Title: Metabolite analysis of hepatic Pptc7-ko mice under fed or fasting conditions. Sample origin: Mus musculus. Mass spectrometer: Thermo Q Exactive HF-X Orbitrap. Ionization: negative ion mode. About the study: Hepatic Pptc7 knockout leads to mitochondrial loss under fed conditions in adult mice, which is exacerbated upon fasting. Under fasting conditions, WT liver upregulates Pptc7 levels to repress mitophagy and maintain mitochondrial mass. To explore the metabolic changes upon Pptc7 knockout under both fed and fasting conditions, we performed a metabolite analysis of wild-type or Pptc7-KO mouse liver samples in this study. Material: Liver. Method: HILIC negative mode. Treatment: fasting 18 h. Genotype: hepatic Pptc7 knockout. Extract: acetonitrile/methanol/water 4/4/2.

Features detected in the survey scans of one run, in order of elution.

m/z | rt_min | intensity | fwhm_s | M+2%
414.875 | 11.01 | 6.5e5 | 2 | -
111.946 | 11.01 | 6.1e5 | 4 | -
272.883 | 11.02 | 5.4e6 | 4 | -
236.987 | 11.02 | 3.4e6 | 6 | -
174.051 | 11.02 | 1.8e6 | 4 | -
183.006 | 11.02 | 1.7e6 | 3 | -
273.883 | 11.02 | 1.0e6 | 4 | -
314.965 | 11.02 | 1.0e6 | 4 | -
373.100 | 11.02 | 9.6e5 | 3 | -
274.880 | 11.02 | 7.6e5 | 5 | -
318.119 | 11.02 | 6.5e5 | 6 | -
195.905 | 11.02 | 5.4e6 | 8 | 5
134.894 | 11.02 | 2.3e6 | 7 | -
293.891 | 11.02 | 2.0e6 | 4 | -
192.911 | 11.02 | 1.9e6 | 21 | -
312.898 | 11.02 | 1.6e6 | 4 | -
294.888 | 11.02 | 1.3e6 | 6 | -
260.983 | 11.02 | 1.1e6 | 3 | -
264.109 | 11.02 | 9.6e5 | 4 | -
523.958 | 11.02 | 7.0e5 | 3 | -
299.060 | 11.02 | 6.1e5 | 3 | -
304.115 | 11.03 | 4.5e6 | 4 | -
311.901 | 11.03 | 2.1e6 | 4 | -
196.903 | 11.03 | 1.6e6 | 9 | -
272.921 | 11.03 | 1.6e6 | 5 | -
343.091 | 11.03 | 1.5e6 | 4 | -
293.945 | 11.03 | 1.2e6 | 5 | -
337.898 | 11.03 | 8.8e5 | 4 | -
276.931 | 11.03 | 8.8e5 | 19 | -
68.013 | 11.03 | 8.4e5 | 144 | -
334.863 | 11.03 | 7.8e5 | 4 | -
294.942 | 11.03 | 6.8e5 | 6 | -
234.921 | 11.04 | 5.2e6 | 6 | -
404.051 | 11.04 | 5.0e6 | 4 | -
348.902 | 11.04 | 4.4e6 | 5 | 17
495.101 | 11.04 | 2.9e6 | 3 | -
444.023 | 11.04 | 2.6e6 | 4 | -
322.044 | 11.04 | 1.9e6 | 4 | -
271.925 | 11.04 | 1.3e6 | 5 | -
295.049 | 11.04 | 1.1e6 | 5 | -
392.113 | 11.04 | 1.1e6 | 5 | -
416.086 | 11.04 | 8.6e5 | 2 | -
114.935 | 11.04 | 8.5e5 | 16 | -
651.117 | 11.04 | 7.5e5 | 3 | -
565.178 | 11.04 | 6.3e5 | 3 | -
258.921 | 11.04 | 6.2e5 | 32 | -
402.082 | 11.04 | 6.1e5 | 3 | -
97.958 | 11.05 | 5.4e6 | 4 | -
79.956 | 11.05 | 4.6e6 | 4 | -
178.962 | 11.05 | 3.1e6 | 4 | -
156.926 | 11.05 | 3.1e6 | 4 | -
196.885 | 11.05 | 1.2e6 | 4 | -
253.914 | 11.06 | 5.5e6 | 4 | 6
254.911 | 11.06 | 4.9e6 | 4 | -
330.892 | 11.06 | 4.6e6 | 4 | 16
216.909 | 11.06 | 3.7e6 | 3 | -
430.077 | 11.06 | 3.3e6 | 3 | -
196.923 | 11.06 | 2.4e6 | 3 | -
218.944 | 11.06 | 9.6e5 | 4 | -
176.916 | 11.06 | 6.9e5 | 2 | -
280.011 | 11.07 | 4.2e6 | 3 | -
536.069 | 11.07 | 1.7e6 | 3 | -
415.066 | 11.07 | 1.5e6 | 2 | -
387.035 | 11.07 | 1.5e6 | 2 | -
426.879 | 11.07 | 9.0e5 | 5 | -
202.017 | 11.07 | 8.6e5 | 4 | -
408.869 | 11.07 | 8.4e5 | 4 | -
401.051 | 11.07 | 7.8e5 | 2 | -
97.243 | 11.07 | 6.9e5 | 2 | -
312.882 | 11.07 | 6.1e5 | 3 | -
301.993 | 11.07 | 6.0e5 | 3 | -
129.018 | 11.08 | 4.0e6 | 4 | -
332.110 | 11.08 | 2.4e6 | 4 | -
85.028 | 11.08 | 2.0e6 | 4 | -
220.028 | 11.08 | 7.8e5 | 5 | -
358.036 | 11.09 | 5.5e6 | 4 | -
317.099 | 11.09 | 2.4e6 | 3 | -
78.958 | 11.09 | 1.5e6 | 3 | -
214.048 | 11.09 | 1.3e6 | 4 | -
436.013 | 11.09 | 1.1e6 | 3 | -
154.876 | 11.09 | 9.2e5 | 5 | -
376.047 | 11.09 | 6.2e5 | 4 | -
157.013 | 11.10 | 4.9e6 | 3 | -
235.953 | 11.10 | 4.2e6 | 2 | -
283.049 | 11.10 | 3.9e6 | 4 | -
303.083 | 11.10 | 3.6e6 | 4 | -
334.026 | 11.10 | 3.3e6 | 4 | -
174.088 | 11.10 | 3.2e6 | 4 | -
131.082 | 11.10 | 3.1e6 | 4 | -
412.004 | 11.10 | 2.0e6 | 2 | -
197.021 | 11.10 | 1.9e6 | 4 | -
98.060 | 11.10 | 1.8e6 | 4 | -
219.051 | 11.10 | 1.5e6 | 4 | -
161.058 | 11.10 | 1.4e6 | 4 | -
343.112 | 11.10 | 1.4e6 | 2 | -
259.987 | 11.10 | 1.4e6 | 4 | -
114.055 | 11.10 | 1.3e6 | 5 | -
339.075 | 11.10 | 1.2e6 | 6 | -
274.999 | 11.10 | 1.1e6 | 5 | -
313.930 | 11.10 | 8.0e5 | 3 | -
